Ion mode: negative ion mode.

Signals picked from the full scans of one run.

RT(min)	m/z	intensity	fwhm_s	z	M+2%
2.90	174.875	3.0e0	4	-	-
2.91	385.114	3.3e1	4	-	-
2.91	593.175	3.1e1	4	-	-
2.91	513.162	9.1e0	5	-	-
2.92	132.872	8.1e0	3	-	-
2.92	118.993	7.1e0	5	-	-
2.93	102.949	1.8e1	5	-	-
2.93	146.948	1.1e1	6	-	-
2.93	724.969	3.0e0	5	-	-
2.93	162.986	1.6e1	3	-	-
2.93	587.135	7.1e0	3	-	-
2.93	128.922	3.0e0	3	-	-
2.95	116.931	2.0e1	4	-	-
2.96	422.041	1.8e1	3	-	-
2.96	780.115	1.6e1	3	-	-
2.96	359.019	1.6e1	3	-	-
2.96	781.136	1.5e1	4	-	-
2.96	160.899	6.1e0	4	-	-
2.97	428.031	2.5e1	4	-	-
2.98	480.982	2.3e1	3	-	-
2.98	456.026	2.0e1	3	-	-
2.98	144.052	1.2e1	3	-	-
2.99	418.042	1.2e1	5	-	-
2.99	472.155	1.2e1	4	-	-
2.99	387.315	8.1e0	4	-	-
2.99	223.061	6.1e0	5	-	-
3.00	158.977	1.1e1	4	-	-
3.01	1153.412	1.9e1	3	-	-
3.03	322.100	2.0e1	3	-	-
3.04	116.928	1.7e1	4	-	-
3.04	405.154	1.0e1	3	-	-
3.04	114.936	4.1e0	3	-	-
3.05	103.922	1.2e1	15	-	-
3.06	600.100	6.4e0	3	-	-
3.07	156.893	5.1e0	3	-	-
3.07	134.872	5.1e0	3	-	-
3.07	112.984	4.1e0	9	-	-
3.08	183.014	1.4e1	4	-	-
3.09	116.932	1.7e1	6	-	-
3.09	728.179	7.3e0	5	-	-
3.09	128.930	6.1e0	4	-	-
3.09	105.935	3.0e0	3	-	-
3.10	117.931	4.1e0	2	-	-
3.10	469.778	3.6e0	5	-	-
3.10	352.863	3.0e0	3	-	-
3.10	206.977	1.0e1	10	-	-
3.11	102.947	1.8e1	7	-	-
3.11	527.960	2.0e0	6	-	-
3.12	385.125	1.0e1	5	-	-
3.14	272.087	4.1e0	4	-	-
3.15	379.063	3.0e1	2	-	-
3.16	278.983	2.4e1	3	-	-
3.16	113.029	1.0e1	5	-	-
3.16	146.937	8.1e0	4	-	-
3.20	478.106	1.3e1	5	-	-
3.21	373.041	3.2e1	3	-	-
3.21	183.014	1.6e1	5	-	-
3.21	117.931	6.1e0	4	-	-
3.21	371.098	2.8e1	5	-	-
3.21	109.032	2.7e1	4	-	-
3.21	500.906	1.4e1	2	-	-
3.22	401.038	1.6e1	3	-	-
3.22	144.043	5.1e0	3	-	-
3.26	161.043	9.5e0	5	-	-
3.26	514.161	2.3e1	2	-	-
3.26	159.895	4.1e0	4	-	-
3.27	482.039	1.1e1	3	-	-
3.27	190.932	1.1e1	5	-	-
3.27	118.992	8.4e0	8	-	-
3.27	174.879	5.1e0	5	-	-
3.28	116.930	2.3e1	11	-	-
3.28	386.062	1.7e1	3	-	-
3.28	134.991	1.1e1	8	-	-
3.28	103.922	7.2e0	7	-	-
3.32	174.883	7.1e0	3	-	-
3.32	100.934	6.1e0	3	-	-
3.33	102.951	1.8e1	10	-	-
3.35	183.019	1.5e1	3	-	-
3.36	862.267	6.1e0	4	-	-
3.37	115.923	1.1e1	4	-	-
3.38	1024.197	3.3e1	3	-	-
3.38	560.098	2.0e1	4	-	-
3.38	210.901	8.1e0	4	-	-
3.39	594.039	3.4e1	4	-	-
3.39	152.894	2.7e1	5	-	-
3.39	179.891	1.4e1	4	-	-
3.40	1025.194	3.7e1	3	-	-
3.40	372.050	3.2e1	4	-	-
3.40	284.889	8.5e0	4	-	-
3.42	597.943	3.2e1	2	-	-
3.42	499.977	3.1e1	2	-	-
3.42	517.029	3.1e1	4	-	-
3.42	568.980	1.6e1	2	-	-
3.42	454.055	1.4e1	2	-	-
3.44	784.160	2.9e1	8	-	-
3.45	565.044	1.6e1	3	-	-
3.46	483.068	8.1e0	4	-	-
3.46	1056.396	7.8e0	4	-	-
3.47	478.090	1.6e1	4	-	-
3.47	431.156	5.1e0	4	-	-
3.48	183.017	1.4e1	7	-	-
3.48	134.989	7.1e0	5	-	-
3.49	551.187	2.6e1	5	-	-
3.49	173.866	6.1e0	4	-	-
3.50	160.041	3.8e1	3	-	-
3.50	482.055	1.4e1	3	-	-
3.50	146.944	9.7e0	5	-	-
3.51	178.981	5.1e0	5	-	-
3.53	1216.902	8.1e0	3	-	-
3.55	130.890	3.0e0	4	-	-
3.56	372.051	1.2e1	3	-	-
3.56	145.931	8.1e0	6	-	-
3.57	102.950	1.9e1	14	-	-
3.59	123.901	4.1e0	4	-	-
3.60	175.064	1.3e1	2	-	-
3.61	902.280	1.3e1	3	-	-
3.62	116.932	3.1e1	11	-	-
3.63	1376.461	8.1e0	2	-	-
3.64	315.035	2.1e1	4	-	-
3.64	1288.953	1.0e1	5	-	-
3.64	190.930	6.1e0	4	-	-
3.66	449.038	6.1e0	6	-	-
3.66	145.928	5.1e0	5	-	-
3.68	146.943	1.4e1	7	-	-
3.70	102.954	1.7e1	4	-	-
3.70	206.977	1.4e1	5	-	-
3.71	100.935	5.1e0	7	-	-
3.71	373.055	4.1e0	4	-	-
3.72	355.108	1.7e1	3	-	-
3.74	858.179	1.7e1	3	-	-
3.74	554.040	1.6e1	3	-	-
3.75	593.159	3.6e1	4	-	-
3.75	784.169	2.3e1	5	-	-
3.76	116.931	3.1e1	6	-	-
3.76	372.041	1.6e1	5	-	-
3.76	101.026	1.4e1	2	-	-
3.77	178.976	1.1e1	4	-	-
3.81	521.984	1.3e1	3	-	-
3.81	857.119	9.1e0	3	-	-
3.81	492.112	4.1e1	7	-	-
3.81	583.211	2.1e1	6	-	-
3.81	259.020	1.2e1	2	-	-
3.81	867.087	7.1e0	6	-	-
3.82	733.294	1.5e1	4	-	-
3.83	813.299	3.8e1	5	-	-
3.83	646.972	2.4e1	5	-	-
3.83	502.051	2.2e1	4	-	-
3.84	484.035	3.6e1	4	-	-
3.84	536.012	2.8e1	3	-	-
3.84	277.076	2.2e1	4	-	-
3.84	990.238	1.8e1	4	-	-
3.84	733.272	1.7e1	4	-	-
3.84	510.989	1.5e1	4	-	-
3.84	113.027	1.3e1	2	-	-
3.84	112.987	9.1e0	6	-	-
3.85	179.075	3.4e1	3	-	-
3.85	367.112	2.8e1	4	-	-
3.85	865.139	1.3e1	3	-	-
3.85	115.920	6.1e0	3	-	-
3.86	580.031	2.0e1	4	-	-
3.86	512.988	7.1e0	5	-	-
3.87	183.020	1.5e1	4	-	-
3.89	433.211	2.0e1	3	-	-
3.90	234.078	8.1e0	3	-	-
3.91	118.995	7.1e0	5	-	-
3.92	498.095	4.0e1	4	-	-
3.92	548.013	3.1e1	6	-	-
3.92	103.924	7.6e0	7	-	-
3.92	152.899	2.6e1	4	-	-
3.92	891.190	1.6e1	3	-	-
3.93	547.035	3.8e1	3	-	-
3.93	331.022	1.6e1	2	-	-
3.93	548.985	1.0e1	4	-	-
3.94	855.168	2.8e1	3	-	-
3.94	579.994	1.5e1	3	-	-
3.94	387.038	1.2e1	3	-	-
3.96	183.015	1.9e1	6	-	-
3.98	221.082	1.9e1	3	-	-
3.98	709.103	1.5e1	6	-	-
4.00	734.162	3.5e1	4	-	-
4.00	769.227	2.6e1	4	-	-
4.02	387.206	2.6e1	3	-	-
4.02	513.071	6.1e0	3	-	-
4.03	813.330	3.3e1	4	-	-
4.03	552.181	1.9e1	2	-	-
4.03	925.342	1.8e1	4	-	-
4.03	101.028	1.7e1	4	-	-
4.03	372.050	1.5e1	4	-	-
4.03	100.935	1.1e1	6	-	-
4.03	811.298	1.5e1	4	-	-
4.03	785.168	8.1e0	5	-	-
4.03	861.246	4.1e0	3	-	-
4.04	116.933	3.4e1	7	-	-
4.04	992.369	2.0e1	3	-	-
4.04	748.264	1.1e1	6	-	-
4.05	879.329	3.0e1	4	-	-
4.06	505.173	3.2e1	4	-	-
4.06	162.987	8.7e0	6	-	-
4.07	507.174	1.3e1	4	-	-
4.08	102.951	2.2e1	18	-	-
4.08	747.252	2.0e1	5	-	-
4.08	407.200	8.1e0	3	-	-
4.08	682.232	6.1e0	4	-	-
4.08	940.343	5.1e0	5	-	-
4.09	509.056	1.4e1	4	-	-
4.09	115.924	1.2e1	4	-	-
4.09	174.882	5.1e0	4	-	-
4.10	206.981	1.1e1	5	-	-
4.10	178.981	8.1e0	7	-	-
4.12	576.133	8.1e0	5	-	-
4.13	205.055	1.4e1	4	-	-
4.13	162.981	1.1e1	8	-	-
4.13	112.985	6.1e0	5	-	-
4.14	552.182	1.5e1	5	-	-
4.14	117.929	7.1e0	4	-	-
4.14	753.228	8.1e0	3	-	-
4.15	116.931	3.6e1	11	-	-
4.16	477.077	2.3e1	5	-	-
4.16	146.943	9.1e0	6	-	-
4.16	1297.372	8.1e0	4	-	-
4.16	657.667	7.1e0	6	-	-
4.17	223.063	1.8e1	5	-	-
4.17	567.134	1.7e1	5	-	-
4.18	1360.364	1.0e1	3	-	-
4.18	487.132	1.0e1	5	-	-
4.19	433.217	3.2e1	4	-	-
4.19	492.102	1.5e1	3	-	-
4.20	507.158	2.8e1	3	-	-
4.20	514.209	2.4e1	3	-	-
4.20	164.051	1.3e1	5	-	-
4.20	534.183	1.1e1	4	-	-
4.20	581.162	8.4e0	5	-	-
4.20	103.920	8.1e0	6	-	-
4.21	507.171	2.1e1	4	-	-
4.22	739.219	8.1e0	5	-	-
4.22	178.851	6.1e0	6	-	-
4.23	733.276	5.8e0	4	-	-
4.24	401.186	3.6e1	4	-	-
4.24	388.053	7.1e0	3	-	-
4.25	174.882	1.1e1	3	-	-
4.25	647.085	3.8e1	4	-	-
4.25	636.264	5.1e0	3	-	-
4.25	112.995	5.1e0	5	-	-
4.27	262.070	1.4e1	3	-	-
4.27	608.130	3.0e0	6	-	-
4.28	915.295	4.1e1	3	-	-
4.28	968.206	2.2e1	3	-	-
4.28	405.093	1.5e1	5	-	-
4.29	101.027	2.7e1	3	-	-
4.29	113.027	1.2e1	4	-	-
4.29	236.128	1.0e1	3	-	-
4.29	163.038	7.1e0	6	-	-
4.31	116.931	3.3e1	8	-	-
4.32	134.991	1.3e1	5	-	-
4.32	433.201	8.1e0	4	-	-
4.32	923.329	3.0e0	7	-	-
4.33	206.984	1.4e1	4	-	-
4.34	518.173	1.9e1	4	-	-
4.34	791.282	8.1e0	3	-	-
4.34	535.206	8.1e0	4	-	-
4.35	623.170	4.0e1	3	-	-
4.35	513.219	2.5e1	3	-	-
4.36	777.255	2.1e1	5	-	-
4.36	549.183	3.0e0	5	-	-
4.36	943.363	3.9e1	6	-	-
4.36	853.174	1.8e1	5	-	-
4.36	100.931	6.1e0	3	-	-
4.37	739.203	2.9e1	5	-	-
4.37	145.936	1.0e1	6	-	-
4.38	494.098	3.6e1	5	-	-
4.38	478.092	3.2e1	4	-	-
4.38	178.980	8.8e0	3	-	-
4.39	103.923	1.4e1	9	-	-
4.39	797.317	1.0e1	5	-	-
4.39	845.282	4.1e0	6	-	-
4.41	633.285	7.0e0	5	-	-
4.41	729.241	8.1e0	3	-	-
4.41	190.928	8.1e0	4	-	-
4.41	748.254	6.1e0	4	-	-
4.42	116.928	3.5e1	11	-	-
4.42	510.199	2.2e1	4	-	-
4.42	146.940	1.3e1	16	-	-
4.42	112.986	5.7e0	4	-	-
4.44	522.207	2.8e1	2	-	-
4.44	173.878	1.0e1	4	-	-
4.44	715.262	8.7e0	5	-	-
4.44	218.871	5.1e0	6	-	-
4.45	739.215	3.5e1	3	-	-
4.46	427.208	1.4e1	5	-	-
4.47	829.324	2.9e1	3	-	-
4.49	102.954	1.8e1	7	-	-
4.51	103.917	1.0e1	7	-	-
4.52	511.059	2.4e1	4	-	-
4.52	462.059	9.1e0	3	-	-
4.52	519.019	3.1e1	4	-	-
4.52	1008.068	2.8e1	3	-	-
4.52	445.040	2.0e1	2	-	-
4.52	289.090	9.1e0	3	-	-
4.53	173.870	8.1e0	3	-	-
4.54	684.239	6.1e0	4	-	-
4.55	115.926	1.1e1	7	-	-
4.55	582.198	1.0e1	3	-	-
4.57	825.300	2.3e1	4	-	-
4.58	630.056	2.0e1	5	-	-
4.58	536.080	1.5e1	3	-	-
4.58	593.170	6.1e0	3	-	-
4.59	112.989	6.1e0	4	-	-
4.59	823.303	4.1e0	4	-	-
4.61	702.049	1.0e1	4	-	-
4.63	118.995	6.1e0	5	-	-
4.64	861.311	1.7e1	3	-	-
4.64	976.386	1.5e1	4	-	-
4.64	162.986	1.0e1	4	-	-
4.64	492.096	7.1e0	3	-	-
4.66	730.247	5.1e0	4	-	-
4.67	943.380	1.2e1	2	-	-
4.68	367.182	1.2e1	3	-	-
4.68	719.252	4.5e0	5	-	-
4.70	102.950	3.2e1	4	-	-
4.70	797.301	1.5e1	5	-	-
4.70	431.181	8.1e0	5	-	-
4.70	737.087	5.1e0	4	-	-
4.70	930.236	4.1e0	4	-	-
4.71	782.300	3.5e1	3	-	-
4.71	173.874	9.1e0	5	-	-
4.73	101.024	1.1e1	5	-	-
4.74	306.080	7.1e0	5	-	-
4.74	787.218	3.0e0	5	-	-
4.76	718.274	2.5e1	6	-	-
4.76	585.210	2.1e1	4	-	-
4.76	518.080	6.1e0	3	-	-
4.76	723.221	5.1e0	5	-	-
4.78	762.284	8.1e0	4	-	-
4.78	644.267	3.0e0	5	-	-
4.78	865.294	3.0e0	4	-	-
4.79	146.942	1.4e1	7	-	-
4.79	145.928	9.4e0	6	-	-
4.79	597.095	2.8e1	4	-	-
4.79	112.985	6.1e0	7	-	-
4.80	193.053	3.6e1	5	-	-
4.80	353.108	3.1e1	3	-	-
4.80	134.868	5.1e0	4	-	-
4.82	649.186	3.8e1	4	-	-
4.83	225.116	3.1e1	3	-	-
4.84	134.989	1.4e1	5	-	-
4.85	559.038	6.1e0	4	-	-
4.86	102.952	2.1e1	11	-	-
4.87	183.018	1.6e1	8	-	-
4.88	482.000	2.6e1	5	-	-
4.88	480.994	1.7e1	3	-	-
4.90	738.075	3.7e1	2	-	-
4.90	420.996	1.5e1	3	-	-
4.90	477.073	1.4e1	5	-	-
4.90	745.018	9.1e0	5	-	-
4.90	420.002	9.1e0	4	-	-
4.90	562.128	3.9e1	7	-	-
4.90	1057.194	3.6e1	3	-	-
4.90	1126.088	3.5e1	4	-	-
4.90	780.067	2.6e1	4	-	-
4.90	770.058	2.2e1	6	-	-
4.90	650.183	1.9e1	5	-	-
4.90	1143.107	1.7e1	3	-	-
4.90	751.097	1.5e1	4	-	-
4.90	100.933	1.0e1	8	-	-
4.91	747.061	3.9e1	5	-	-
4.91	357.137	3.8e1	5	-	-
4.91	1041.203	3.4e1	3	-	-
4.91	739.069	3.3e1	3	-	-
4.91	681.172	3.0e1	5	-	-
4.91	700.117	2.5e1	3	-	-
4.91	342.117	2.3e1	4	-	-
4.91	786.002	2.2e1	5	-	-
4.91	770.046	2.2e1	3	-	-
4.91	777.084	2.0e1	4	-	-
4.91	808.326	1.8e1	4	-	-
4.91	394.004	1.6e1	3	-	-
4.91	849.015	1.6e1	5	-	-
4.91	772.061	1.5e1	4	-	-
4.91	152.052	1.4e1	5	-	-
4.91	779.069	1.3e1	5	-	-
4.91	119.020	1.3e1	3	-	-
4.91	709.129	8.1e0	7	-	-
4.92	699.125	2.4e1	9	-	-
4.92	744.069	2.0e1	3	-	-
4.92	508.997	1.2e1	3	-	-
4.93	832.025	1.5e1	7	-	-
4.93	428.980	1.3e1	6	-	-
4.93	1017.211	7.6e0	3	-	-
4.94	357.144	2.9e1	4	-	-
4.94	467.181	2.6e1	6	-	-
4.94	372.135	7.7e0	5	-	-
4.95	117.932	8.1e0	7	-	-
4.98	465.947	3.9e1	8	-	-
4.98	803.025	2.2e1	5	-	-
4.98	379.032	2.1e1	6	-	-
4.98	959.334	1.5e1	5	-	-
4.98	814.997	1.4e1	3	-	-
4.98	1068.134	1.0e1	3	-	-
4.98	317.073	9.1e0	5	-	-
4.98	1103.374	9.1e0	5	-	-
